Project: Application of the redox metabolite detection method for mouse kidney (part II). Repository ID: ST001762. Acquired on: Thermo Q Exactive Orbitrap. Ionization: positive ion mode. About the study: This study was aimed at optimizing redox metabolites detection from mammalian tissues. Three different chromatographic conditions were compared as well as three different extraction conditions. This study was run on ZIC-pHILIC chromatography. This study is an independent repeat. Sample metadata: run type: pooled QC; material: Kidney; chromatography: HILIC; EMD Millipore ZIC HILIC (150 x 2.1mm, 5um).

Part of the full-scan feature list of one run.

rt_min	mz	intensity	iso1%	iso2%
9.98	367.016	1.1e5	-	-
9.98	314.095	1.0e5	-	-
9.98	329.182	6.5e4	-	-
9.98	611.102	6.2e4	-	-
9.98	410.980	6.1e4	-	-
9.98	75.093	3.9e4	-	-
10.00	182.165	3.4e5	-	-
10.00	216.985	3.3e5	-	-
10.00	184.181	1.7e5	-	-
10.00	358.122	1.4e5	-	-
10.00	218.078	1.3e5	-	-
10.00	157.133	1.2e5	-	-
10.00	253.008	1.2e5	-	-
10.00	468.017	1.0e5	-	-
10.00	243.108	8.5e4	-	-
10.00	622.033	7.9e4	-	-
10.00	276.166	7.3e4	-	-
10.00	260.124	7.0e4	-	-
10.00	321.166	6.9e4	-	-
10.00	321.093	6.7e4	-	-
10.00	284.053	6.7e4	-	-
10.00	145.061	5.0e4	-	-
10.00	232.169	4.2e4	-	-
10.04	275.052	3.1e5	-	-
10.04	250.092	2.3e5	-	-
10.04	275.160	2.1e5	-	-
10.04	310.113	1.5e5	-	-
10.04	287.135	9.9e4	-	-
10.04	336.140	9.9e4	-	-
10.04	504.180	9.7e4	-	-
10.04	572.488	8.2e4	-	-
10.04	340.267	8.0e4	-	-
10.04	272.124	7.0e4	-	-
10.04	260.074	6.8e4	-	-
10.04	482.198	6.5e4	-	-
10.04	491.033	6.3e4	-	-
10.04	506.014	5.8e4	-	-
10.04	302.182	5.8e4	-	-
10.04	450.006	5.6e4	-	-
10.04	307.149	4.9e4	-	-
10.04	120.089	4.6e4	-	-
10.07	246.156	3.0e5	-	-
10.07	360.150	1.6e5	-	-
10.07	472.001	1.4e5	-	-
10.07	339.070	1.2e5	-	-
10.07	216.098	1.1e5	-	-
10.07	238.092	1.1e5	-	-
10.07	469.018	8.8e4	-	-
10.07	167.107	4.9e4	-	-
10.07	463.147	4.9e4	-	-
10.11	249.063	2.4e5	-	-
10.11	337.079	2.3e5	-	-
10.11	202.107	1.4e5	-	-
10.11	164.055	1.4e5	-	-
10.11	138.055	1.3e5	-	-
10.11	97.028	9.1e4	-	-
10.11	369.007	8.6e4	-	-
10.11	345.142	8.4e4	-	-
10.11	388.181	8.1e4	-	-
10.11	625.115	6.5e4	-	-
10.11	342.070	5.8e4	-	-
10.11	320.109	4.7e4	-	-
10.11	288.119	4.2e4	-	-
10.11	192.138	3.6e4	-	-
10.15	270.100	4.4e5	-	-
10.15	347.025	3.9e5	-	-
10.15	315.058	2.9e5	-	-
10.15	212.043	2.5e5	-	-
10.15	281.149	2.3e5	-	-
10.15	348.213	2.2e5	-	-
10.15	233.026	1.8e5	-	-
10.15	288.155	1.8e5	-	-
10.15	210.061	1.8e5	-	-
10.15	314.074	1.6e5	-	-
10.15	322.066	1.4e5	-	-
10.15	337.040	1.1e5	-	-
10.15	188.055	9.6e4	-	-
10.15	228.018	9.3e4	-	-
10.15	277.116	8.8e4	-	-
10.15	405.009	7.9e4	-	-
10.15	142.050	7.5e4	-	-
10.15	228.071	6.8e4	-	-
10.15	257.153	6.7e4	-	-
10.15	243.037	6.1e4	-	-
10.15	172.097	6.1e4	-	-
10.15	177.091	5.0e4	-	-
10.15	559.095	4.5e4	-	-
10.15	273.155	4.4e4	-	-
10.15	253.103	4.2e4	-	-
10.15	145.985	4.0e4	-	-
10.15	153.091	3.9e4	-	-
10.18	284.196	3.8e5	18	-
10.18	245.060	3.7e5	-	-
10.18	511.097	3.2e5	-	-
10.18	652.053	2.2e5	24	-
10.18	544.457	2.0e5	44	-
10.18	227.063	1.7e5	-	-
10.18	112.050	1.4e5	-	-
10.18	320.034	1.3e5	-	-
10.18	428.176	8.9e4	-	-
10.18	382.989	8.1e4	-	-
10.18	360.060	7.9e4	-	-
10.18	324.059	7.4e4	-	-
10.18	115.964	7.0e4	-	-
10.18	171.005	6.1e4	-	-
10.18	646.038	6.1e4	-	-
10.18	533.079	5.8e4	-	-
10.18	89.060	4.7e4	-	-
10.18	264.039	4.4e4	-	-
10.18	251.033	3.9e4	-	-
10.18	437.345	3.8e4	-	-
10.22	255.008	4.4e5	-	-
10.22	357.122	3.6e5	-	-
10.22	353.112	2.5e5	-	-
10.22	191.066	2.2e5	-	-
10.22	236.998	2.1e5	-	-
10.22	451.007	1.6e5	-	-
10.22	420.163	1.3e5	-	-
10.22	256.094	1.1e5	-	-
10.22	144.987	9.8e4	-	-
10.22	304.107	8.7e4	-	-
10.22	357.080	7.2e4	-	-
10.22	615.154	7.2e4	-	-
10.22	330.202	6.9e4	-	-
10.22	305.145	6.5e4	-	-
10.22	333.202	5.4e4	-	-
10.22	210.007	4.8e4	-	-
10.26	450.158	3.2e5	15	-
10.26	156.987	1.8e5	-	-
10.26	174.998	1.7e5	-	-
10.26	231.097	1.5e5	-	-
10.26	282.118	1.1e5	-	-
10.26	318.129	8.0e4	-	-
10.26	103.955	6.5e4	-	-
10.26	358.209	6.3e4	-	-
10.26	260.053	6.0e4	-	-
10.26	381.079	5.5e4	-	-
10.26	271.128	5.5e4	-	-
10.26	193.008	5.1e4	-	-
10.26	399.347	4.6e4	-	-
10.26	208.973	4.5e4	-	-
10.26	401.000	4.5e4	-	-
10.26	177.148	4.2e4	-	-
10.26	226.097	4.2e4	-	-
10.29	244.092	4.4e5	11	-
10.29	255.064	4.3e5	-	-
10.29	365.105	3.3e5	-	-
10.29	175.082	2.4e5	-	-
10.29	484.111	2.0e5	22	-
10.29	303.166	1.9e5	-	-
10.29	213.048	1.2e5	-	-
10.29	451.240	1.0e5	-	-
10.29	277.046	8.7e4	-	-
10.29	217.191	8.6e4	-	-
10.29	267.133	7.5e4	-	-
10.29	371.229	6.7e4	-	-
10.29	304.100	4.5e4	-	-
10.29	128.070	4.4e4	-	-
10.29	506.093	4.4e4	-	-
10.29	121.966	4.2e4	-	-
10.29	183.102	3.8e4	-	-
10.33	233.149	2.5e5	-	-
10.33	196.980	1.3e5	-	-
10.33	241.118	8.3e4	-	-
10.33	367.121	6.8e4	-	-
10.33	206.113	6.6e4	-	-
10.33	180.086	6.2e4	-	-
10.33	234.185	4.4e4	-	-
10.33	332.145	4.3e4	-	-
10.33	293.989	4.1e4	-	-
10.33	233.174	3.4e4	-	-
10.36	285.155	4.0e5	-	-
10.36	300.191	4.0e5	15	-
10.36	527.158	1.7e5	19	-
10.36	585.046	8.5e4	-	-
10.36	387.010	7.9e4	-	-
10.36	321.129	7.2e4	-	-
10.36	300.167	7.2e4	-	-
10.36	439.142	6.7e4	-	-
10.36	394.112	6.4e4	-	-
10.36	287.135	6.4e4	-	-
10.36	245.074	5.5e4	-	-
10.36	232.169	5.2e4	-	-
10.36	144.927	4.9e4	-	-
10.36	303.177	4.1e4	-	-
10.40	263.013	3.2e5	-	-
10.40	126.102	3.1e5	-	-
10.40	393.018	2.6e5	-	-
10.40	128.953	2.0e5	-	-
10.40	290.084	1.6e5	-	-
10.40	427.032	8.7e4	-	-
10.40	278.987	8.2e4	-	-
10.40	239.149	8.1e4	-	-
10.40	232.043	7.6e4	-	-
10.40	233.042	7.6e4	-	-
10.40	372.066	5.8e4	-	-
10.40	211.200	5.5e4	-	-
10.40	298.176	5.5e4	-	-
10.40	324.192	5.5e4	-	-
10.40	96.957	4.9e4	-	-
